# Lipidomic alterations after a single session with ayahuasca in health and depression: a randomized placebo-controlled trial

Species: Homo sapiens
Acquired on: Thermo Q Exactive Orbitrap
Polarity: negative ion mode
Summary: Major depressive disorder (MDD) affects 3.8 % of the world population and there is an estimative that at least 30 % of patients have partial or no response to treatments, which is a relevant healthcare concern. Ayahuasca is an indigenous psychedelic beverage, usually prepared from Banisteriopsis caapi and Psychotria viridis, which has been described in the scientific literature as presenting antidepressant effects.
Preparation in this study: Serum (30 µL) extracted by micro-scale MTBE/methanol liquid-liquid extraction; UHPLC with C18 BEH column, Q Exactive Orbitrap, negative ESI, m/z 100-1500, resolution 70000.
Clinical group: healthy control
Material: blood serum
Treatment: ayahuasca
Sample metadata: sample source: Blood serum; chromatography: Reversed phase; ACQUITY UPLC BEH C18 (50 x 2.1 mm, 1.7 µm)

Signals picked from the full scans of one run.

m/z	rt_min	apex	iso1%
165.0054	0.76	3.6e5	-
192.9586	0.76	3.5e5	-
188.0353	0.76	3.0e5	-
252.8842	0.76	2.8e5	-
156.9158	0.76	2.7e5	-
292.8181	0.76	2.7e5	-
294.8148	0.76	2.3e5	-
144.9620	0.76	2.2e5	-
132.9544	0.76	2.2e5	-
188.9863	0.76	1.9e5	-
318.8318	0.76	1.9e5	-
171.8315	0.76	1.8e5	-
140.9865	0.76	1.8e5	-
135.8948	0.76	1.8e5	-
194.9277	0.76	1.7e5	-
141.0031	0.76	1.7e5	-
178.8977	0.76	1.6e5	-
376.7902	0.76	1.6e5	-
258.9163	0.76	1.4e5	-
189.0404	0.76	1.2e5	-
352.7736	0.76	1.2e5	-
238.8912	0.76	1.2e5	-
194.9555	0.76	1.2e5	-
270.7981	0.76	1.1e5	-
323.0212	0.76	1.1e5	-
413.2001	0.76	1.1e5	-
350.7762	0.76	9.7e4	-
217.0717	0.76	9.2e4	-
357.0074	0.76	9.1e4	-
227.0925	0.76	8.9e4	-
562.9970	0.76	8.3e4	-
320.8285	0.76	7.8e4	-
552.6632	0.76	7.1e4	-
187.0976	0.77	4.5e5	-
165.0192	0.77	4.4e5	-
131.0350	0.77	4.4e5	-
256.9195	0.77	3.9e5	-
169.8338	0.77	3.7e5	-
141.0110	0.77	3.7e5	-
201.1134	0.77	3.6e5	-
236.8564	0.77	3.5e5	-
307.0824	0.77	3.1e5	-
425.0532	0.77	2.6e5	34
115.0037	0.77	2.5e5	-
207.0122	0.77	2.4e5	-
268.8010	0.77	2.3e5	-
255.0875	0.77	2.3e5	-
147.0298	0.77	2.2e5	-
243.0873	0.77	1.8e5	-
231.0873	0.77	1.8e5	-
245.1030	0.77	1.8e5	-
152.8837	0.77	1.7e5	-
202.9970	0.77	1.7e5	-
281.9736	0.77	1.7e5	-
224.8034	0.77	1.6e5	-
199.0070	0.77	1.6e5	-
239.0923	0.77	1.5e5	-
330.8614	0.77	1.5e5	-
230.9165	0.77	1.5e5	-
273.0981	0.77	1.4e5	-
259.1189	0.77	1.3e5	-
436.7464	0.77	1.3e5	-
173.9908	0.77	1.1e5	-
410.7321	0.77	1.1e5	-
274.8969	0.77	1.1e5	-
189.0769	0.77	9.3e4	-
503.0302	0.77	8.6e4	-
183.0160	0.77	8.5e4	-
285.1347	0.77	7.8e4	-
143.0349	0.77	7.8e4	-
213.0769	0.77	7.4e4	-
369.1742	0.78	4.4e5	30
315.1451	0.78	3.5e5	-
424.8563	0.78	2.7e5	-
397.2052	0.78	2.7e5	41
412.8735	0.78	2.5e5	-
269.9010	0.78	2.3e5	-
182.0320	0.78	2.2e5	-
368.8828	0.78	2.2e5	-
519.2400	0.78	1.8e5	-
258.9038	0.78	1.6e5	-
220.9415	0.78	1.5e5	-
575.2705	0.78	1.4e5	-
125.9000	0.78	1.4e5	-
198.9755	0.78	1.2e5	-
372.8864	0.78	1.1e5	-
334.8634	0.78	9.6e4	-
301.1293	0.78	9.4e4	-
253.1445	0.78	8.8e4	-
289.1293	0.78	8.8e4	-
229.1445	0.78	8.3e4	-
317.1241	0.78	7.2e4	-
141.0215	0.80	3.3e5	-
117.0194	0.80	2.8e5	-
380.0328	0.80	2.6e5	-
251.9987	0.80	2.2e5	-
257.9693	0.80	1.9e5	-
223.9845	0.80	1.9e5	-
171.0663	0.80	1.7e5	-
445.2082	0.80	1.6e5	-
267.1237	0.80	1.4e5	-
290.8836	0.80	1.4e5	-
172.1061	0.80	7.8e4	-
185.0819	0.81	3.5e5	-
282.9483	0.81	3.4e5	-
140.9128	0.81	1.9e5	-
362.9819	0.81	1.3e5	-
181.0507	0.81	1.3e5	-
122.0249	0.81	8.0e4	-
213.0129	0.82	1.9e5	-
117.0558	0.82	1.5e5	-
137.0356	0.83	2.2e5	-
141.0627	0.83	1.7e5	-
131.0713	0.83	1.6e5	-
149.0608	0.83	1.3e5	-
329.1606	0.83	9.0e4	-
263.0125	0.83	8.9e4	-
449.0978	0.83	8.8e4	-
141.0111	0.85	4.5e5	-
140.9732	0.85	1.9e5	-
168.0275	0.85	1.2e5	-
145.0870	0.85	1.0e5	-
203.0926	0.85	9.0e4	-
118.0411	0.85	7.7e4	-
416.8845	0.85	7.3e4	-
309.1709	0.86	1.4e5	-
159.1026	0.86	1.4e5	-
228.1604	0.86	9.2e4	-
311.1403	0.87	1.8e5	-
146.9597	0.87	1.5e5	-
218.9634	0.87	8.5e4	-
103.0401	0.87	8.3e4	-
250.0309	0.87	8.3e4	-
140.9716	0.88	2.1e5	-
447.1345	0.88	1.9e5	-
144.0278	0.88	1.8e5	-
168.0197	0.88	1.6e5	-
215.1289	0.88	1.6e5	-
165.0921	0.88	1.5e5	-
146.9828	0.88	1.5e5	-
315.1812	0.88	9.8e4	-
351.1341	0.88	9.4e4	-
474.9081	0.88	8.4e4	-
398.9272	0.88	8.0e4	-
239.1289	0.89	4.2e5	-
174.0019	0.89	4.1e5	-
236.1054	0.89	4.1e5	16
378.1534	0.89	2.5e5	-
221.1547	0.89	2.3e5	-
449.1504	0.89	2.1e5	-
418.9671	0.89	1.9e5	-
469.0294	0.89	1.7e5	-
146.9601	0.89	1.4e5	-
187.1340	0.89	1.3e5	-
457.1824	0.89	1.3e5	-
373.0106	0.89	1.2e5	-
220.1465	0.89	1.2e5	-
262.9895	0.89	1.1e5	-
388.0297	0.89	9.2e4	-
500.9703	0.89	8.0e4	-
203.0232	0.89	7.4e4	-
171.0275	0.91	3.3e5	-
195.1391	0.91	1.3e5	-
345.0156	0.91	1.0e5	-
692.1227	0.91	9.7e4	-
183.0047	0.91	7.6e4	-
141.0059	0.91	7.2e4	-
151.0260	0.92	3.4e5	-
125.9002	0.92	1.2e5	-
329.2334	0.92	8.9e4	-
122.0329	0.93	9.1e4	-
341.1092	0.93	9.0e4	-
155.1077	0.93	7.9e4	-
404.1046	0.93	7.7e4	-
616.8235	0.93	7.6e4	-
257.0520	0.93	7.5e4	-
456.8430	0.93	7.1e4	-
279.0389	0.94	2.1e5	-
306.0266	0.94	1.7e5	-
311.2229	0.94	9.0e4	-
213.1133	0.94	8.7e4	-
433.9553	0.94	8.4e4	-
281.0361	0.94	7.1e4	-
113.0245	0.96	3.7e5	-
239.0772	0.96	3.6e5	-
143.0349	0.96	3.2e5	-
119.0350	0.96	3.2e5	-
358.9454	0.96	3.1e5	-
101.0245	0.96	2.7e5	-
474.8539	0.96	2.2e5	-
141.0611	0.96	2.2e5	-
243.0621	0.96	2.0e5	-
172.9655	0.96	9.0e4	-
239.0958	0.96	7.8e4	-
193.0869	0.96	7.4e4	-
249.1496	0.96	7.1e4	-
124.0074	0.97	4.5e5	-
141.0227	0.97	4.4e5	-
199.0380	0.97	4.0e5	-
131.0350	0.97	1.6e5	-
